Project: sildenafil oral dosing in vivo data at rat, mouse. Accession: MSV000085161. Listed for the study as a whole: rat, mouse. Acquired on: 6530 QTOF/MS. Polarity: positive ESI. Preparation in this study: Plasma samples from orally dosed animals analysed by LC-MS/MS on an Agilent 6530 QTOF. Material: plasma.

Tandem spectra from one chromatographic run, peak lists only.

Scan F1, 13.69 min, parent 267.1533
102.9757	658
104.0203	660
105.0685	742
107.0833	999
116.9926	803
119.0224	653
119.0893	562
120.0828	827
123.0827	763
130.0732	913
131.0409	793
135.0368	645
149.0950	819
152.9018	630
155.0859	643
159.0446	749
160.0773	683
192.8833	623

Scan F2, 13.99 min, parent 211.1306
105.0668	301
107.0858	422
109.0675	307
115.0519	457
116.9883	204
117.0680	819
119.0821	999
121.0556	282
122.9353	408
129.9283	305
131.9333	386
134.8866	413
136.9435	354
140.0490	301
149.0995	210
154.0652	205
183.0627	238
184.0629	209

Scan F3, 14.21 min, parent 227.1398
100.9280	490
100.9518	623
105.0691	488
108.9842	173
109.0635	326
111.0785	203
116.9962	251
117.0599	221
119.0841	223
123.0833	999
129.0771	211
134.8958	630
135.1230	286
147.0768	309
149.9109	184
151.1034	242
152.9128	222
192.8615	263

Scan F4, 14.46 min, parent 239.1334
102.9776	234
105.0666	759
110.0974	700
116.0628	304
116.9926	410
118.9169	233
120.9558	243
121.0259	241
122.1061	332
123.0798	999
125.0727	337
126.1260	302
130.0304	241
130.0592	263
135.1051	248
155.0232	285
155.1166	307
159.0999	220

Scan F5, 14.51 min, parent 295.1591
103.0215	814
107.0819	786
108.0819	812
109.0619	872
119.0770	621
121.0982	630
123.0620	662
131.0831	999
132.9128	751
133.0952	814
135.0743	809
143.0553	694
143.0791	610
147.0825	642
156.0857	679
177.0547	724
202.9059	583
259.1689	580

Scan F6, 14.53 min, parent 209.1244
101.9819	259
105.0360	267
105.0707	382
106.0672	350
107.0841	638
109.0630	473
110.0978	272
114.0256	260
115.0286	268
117.9838	525
121.0887	999
130.9209	454
135.1002	374
140.0545	442
145.0712	570
147.0298	337
151.0527	397
152.9010	304

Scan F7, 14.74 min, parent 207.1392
101.9710	277
102.0283	999
103.0125	604
103.0580	401
105.0672	604
106.0627	468
107.0479	924
107.0789	433
108.0532	291
108.0818	414
110.0278	356
121.1091	293
130.0283	337
132.0704	270
135.0696	333
141.0629	308
149.0604	459
150.0948	257

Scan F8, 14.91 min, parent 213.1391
100.9604	999
116.0574	455
117.0637	523
118.0785	418
119.0091	672
119.0753	689
120.9706	850
122.9429	583
123.0798	682
128.0087	586
128.0623	558
129.0561	503
131.9284	800
134.0762	791
138.9644	578
141.0414	616
167.0459	686
171.1013	525

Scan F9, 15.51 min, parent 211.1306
100.9304	330
103.0502	206
104.9564	332
105.0320	371
105.0751	483
108.0594	188
109.0613	230
109.1000	304
112.9516	280
116.0605	199
118.0661	223
120.0911	999
120.9477	224
121.0612	174
122.0890	187
125.0987	313
149.0925	224
198.1188	246

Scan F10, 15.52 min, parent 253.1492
103.0508	474
105.0738	999
107.0840	321
109.0647	539
109.0972	354
111.0415	586
114.9626	309
116.9986	444
121.0596	384
124.0787	220
129.0710	655
139.0243	384
143.0783	281
144.9574	688
145.0871	467
152.8997	268
161.0714	360
172.9593	326

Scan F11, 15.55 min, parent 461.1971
123.0426	53
131.0898	55
217.0024	49
227.1457	82
239.1204	48
254.0877	71
256.1221	51
258.0580	55
283.1181	999
284.1245	170
285.1293	71
296.1142	49
299.1177	148
311.1558	367
312.1585	347
326.1596	77
329.1396	64
377.1249	101

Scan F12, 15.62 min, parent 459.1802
166.1010	54
254.0804	52
255.1230	77
256.0995	52
282.1118	69
283.1173	999
284.1254	375
285.1331	108
296.1219	41
299.1104	216
311.1496	328
312.1563	508
313.1693	86
331.0851	96
349.0933	43
377.1255	175
378.1345	50

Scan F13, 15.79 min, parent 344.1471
107.0811	290
121.0559	278
122.0659	282
131.0577	365
136.0478	245
140.9193	358
166.0929	999
175.0741	356
191.0918	254
201.0821	238
202.0799	334
217.1060	490
227.0913	402
234.1028	258
259.1175	413
269.1344	526
284.1276	581
299.1100	788

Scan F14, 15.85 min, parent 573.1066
100.0982	547
125.0998	120
158.9928	368
299.1074	113
311.1518	144
312.1478	171
375.0765	136
393.0020	169
394.0338	102
395.0007	290
421.0417	109
428.1040	155
439.0472	607
441.0533	159
441.1111	106
475.2125	999
476.2200	213
537.1212	231

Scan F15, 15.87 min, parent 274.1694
100.9831	366
107.0867	440
109.0662	311
110.9575	314
111.0826	999
119.0821	418
123.0805	337
130.0313	323
144.9172	347
144.9603	474
145.0832	349
146.9105	359
146.9605	357
149.9066	510
155.0553	289
158.1057	455
172.9590	785
174.0463	325

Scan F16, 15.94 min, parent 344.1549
108.0827	407
121.0963	592
131.0577	278
141.0565	555
148.0736	308
153.0940	403
156.8805	275
157.8729	336
159.0800	318
166.0977	999
174.9496	396
215.0814	336
229.0617	347
230.1073	483
243.1119	298
259.1182	285
283.1275	271
299.1076	313

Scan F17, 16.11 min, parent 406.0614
106.0328	52
110.9752	61
113.0242	73
113.9627	248
113.9927	92
118.9179	90
120.9009	113
123.0566	55
123.9855	999
125.9507	56
126.9489	513
127.0707	60
128.9482	55
144.9663	61
150.1314	71
155.0858	115
167.9713	266
175.9238	94

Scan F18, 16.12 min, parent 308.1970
101.0577	634
107.0478	295
107.0826	661
109.0626	346
109.0964	377
113.0696	273
114.9429	257
122.1031	312
123.0770	368
125.1051	315
137.0654	263
144.0889	366
145.0999	320
163.1057	269
168.9231	332
196.1301	999
198.9360	380
268.7917	638

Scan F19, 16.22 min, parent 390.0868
104.9253	575
108.9566	486
109.0619	537
109.0952	350
110.9764	775
126.9713	522
127.0732	345
130.9486	656
132.0000	390
132.9770	917
149.0503	544
154.9693	999
169.0880	447
197.0882	369
201.0929	325
203.1125	322
231.8905	337
247.1459	509

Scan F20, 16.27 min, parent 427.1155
102.0091	65
109.0628	49
114.9995	168
117.0108	91
119.0218	42
136.0529	78
140.9718	48
142.9909	999
143.0789	49
143.9942	144
158.9879	52
168.9684	294
185.1306	71
186.9818	604
187.9829	86
223.1412	66
250.9388	158

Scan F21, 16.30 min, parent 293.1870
100.9816	66
107.0471	100
108.0819	999
109.0871	274
111.0013	64
121.9715	84
123.0503	113
123.0792	145
125.0909	62
133.1018	79
135.0779	141
135.1109	74
150.0879	98
151.0892	62
151.1166	87
165.0558	98
167.0226	59
174.1105	65

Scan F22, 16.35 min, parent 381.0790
114.0936	136
114.9956	332
116.9445	149
122.0166	153
123.0539	122
126.9486	430
129.0674	117
137.0242	194
142.9909	999
143.9664	204
154.1127	170
162.9596	154
163.0740	141
168.9708	287
169.9728	179
186.9798	152
195.0677	164
198.8741	119

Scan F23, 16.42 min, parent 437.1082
100.9682	538
109.0630	299
110.9777	678
113.0307	320
114.9905	398
120.0292	333
121.0989	290
126.9645	430
131.0152	478
142.9891	910
154.9589	289
155.0759	312
168.9718	317
186.9821	999
200.0074	605
218.9212	399
223.1035	303
250.9409	411

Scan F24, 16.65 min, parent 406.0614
111.0777	248
123.0583	813
123.9828	999
126.9555	854
130.9487	615
136.0690	248
146.1054	304
153.8742	317
167.9742	305
203.9436	273
210.8705	381
221.8321	340
229.1279	232
236.9465	226
260.8203	413
272.8652	234
279.0502	268
337.1126	244

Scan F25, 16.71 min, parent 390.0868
100.0758	583
106.0676	486
109.1108	390
123.0721	999
124.0490	404
126.0296	415
135.0228	807
146.0141	822
157.0195	563
168.9957	457
174.9326	537
178.8713	644
180.0178	567
184.1247	606
193.1066	469
201.1041	511
223.1075	797
257.1425	463

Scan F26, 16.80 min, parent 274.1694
100.9295	273
100.9551	294
105.0628	276
106.0679	191
107.0799	205
111.0764	405
114.9456	189
122.9389	188
123.0856	222
135.9582	188
144.9599	419
146.9625	212
148.9067	212
172.9519	999
172.9909	234
173.9651	231
174.9491	295
174.9674	212

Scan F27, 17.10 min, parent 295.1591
101.0220	944
109.0564	866
111.0806	796
120.0881	999
120.9612	971
121.0578	975
121.0903	978
123.0830	699
131.9225	871
135.0738	849
139.8629	672
140.9152	912
145.1072	702
146.0695	742
152.9014	757
164.1009	692
178.8722	660
234.0034	909

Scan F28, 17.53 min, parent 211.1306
103.0572	366
105.0685	999
106.0809	481
106.9618	450
106.9791	287
108.0790	500
109.0618	711
109.1029	456
118.0690	253
119.0788	791
120.0718	241
131.9233	544
134.8923	570
135.0959	278
136.0637	316
171.0803	495
173.0596	525
173.1019	251

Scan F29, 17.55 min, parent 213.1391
100.9279	573
100.9541	314
104.9622	414
105.0807	292
106.0602	297
106.9587	249
109.0610	999
114.0333	624
117.0692	688
120.9486	312
122.9427	230
123.0835	328
131.9175	342
131.9398	305
140.9487	211
150.9810	256
168.0569	500
186.1233	473

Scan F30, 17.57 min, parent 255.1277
105.0677	67
107.0819	65
108.9844	131
109.0637	43
131.0827	67
135.0798	798
136.0833	115
144.9584	971
145.9615	77
149.0959	79
172.9552	999
173.9602	98
